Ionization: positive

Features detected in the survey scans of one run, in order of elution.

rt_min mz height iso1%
6.56 750.322 3.5e1 37
6.56 109.967 1.7e1 -
6.56 304.863 1.7e1 -
6.56 184.923 1.4e1 -
6.56 254.855 9.2e0 -
6.56 367.261 7.0e0 -
6.56 221.080 6.1e0 -
6.58 304.857 1.4e1 -
6.58 241.885 1.3e1 -
6.60 185.984 2.5e1 -
6.60 103.964 1.2e1 -
6.60 223.990 1.0e1 -
6.61 184.928 2.0e1 -
6.61 103.960 1.1e1 -
6.63 154.968 3.5e1 -
6.63 153.961 2.2e1 -
6.63 119.960 2.0e1 -
6.63 158.005 1.8e1 -
6.63 272.870 1.5e1 -
6.63 298.852 1.2e1 -
6.63 102.092 8.0e0 -
6.63 171.142 7.1e0 -
6.63 211.428 6.3e0 -
6.65 185.921 2.2e1 -
6.65 281.055 1.4e1 -
6.65 165.979 1.0e1 -
6.67 147.953 1.7e1 -
6.67 127.966 1.5e1 -
6.67 179.989 8.1e0 -
6.68 178.991 1.9e1 -
6.68 116.967 1.7e1 -
6.68 109.967 1.7e1 -
6.68 128.031 1.2e1 -
6.68 108.906 8.1e0 -
6.72 112.016 3.5e1 -
6.72 147.931 1.7e1 -
6.72 189.928 1.4e1 -
6.72 239.888 6.1e0 -
6.75 663.258 1.8e1 -
6.75 736.309 1.7e1 -
6.75 304.847 1.4e1 -
6.75 409.769 9.1e0 -
6.77 206.065 1.3e1 -
6.77 293.877 1.2e1 -
6.77 650.140 5.1e0 -
6.78 114.968 3.5e1 -
6.78 142.961 1.8e1 -
6.78 171.972 5.1e0 -
6.80 119.957 2.3e1 -
6.82 498.257 3.2e1 -
6.82 128.951 2.9e1 -
6.82 297.081 1.7e1 -
6.82 159.964 1.7e1 -
6.82 260.882 1.5e1 -
6.82 111.969 1.0e1 -
6.82 110.979 6.7e0 -
6.84 126.965 1.9e1 -
6.84 155.006 1.3e1 -
6.84 444.757 6.1e0 -
6.87 243.886 2.2e1 -
6.87 153.961 1.4e1 -
6.87 281.052 1.3e1 -
6.87 366.606 6.1e0 -
6.89 112.958 2.2e1 -
6.89 149.937 1.8e1 -
6.89 181.926 1.8e1 -
6.89 736.295 1.4e1 -
6.90 391.280 1.5e1 -
6.90 153.126 1.3e1 -
6.92 135.972 2.6e1 -
6.92 119.961 2.1e1 -
6.92 100.152 9.8e0 -
6.92 109.513 8.1e0 -
6.94 100.956 2.3e1 -
6.94 109.971 1.7e1 -
6.94 118.960 1.6e1 -
6.95 112.016 3.8e1 -
6.95 156.990 1.8e1 -
6.97 306.888 1.5e1 -
6.99 109.968 1.7e1 -
7.01 267.890 1.8e1 -
7.01 391.286 1.5e1 -
7.01 159.965 1.5e1 -
7.01 149.021 1.4e1 -
7.01 165.984 8.1e0 -
7.02 178.989 2.9e1 -
7.02 297.082 2.1e1 -
7.02 124.958 2.1e1 -
7.02 189.926 1.3e1 -
7.02 144.958 1.0e1 -
7.02 100.694 6.1e0 -
7.04 174.958 8.1e0 -
7.06 153.957 2.3e1 -
7.06 406.770 5.1e0 -
7.07 154.965 3.7e1 -
7.07 119.958 2.4e1 -
7.07 113.936 1.3e1 -
7.07 211.429 1.1e1 -
7.07 102.966 1.1e1 -
7.09 391.281 1.6e1 -
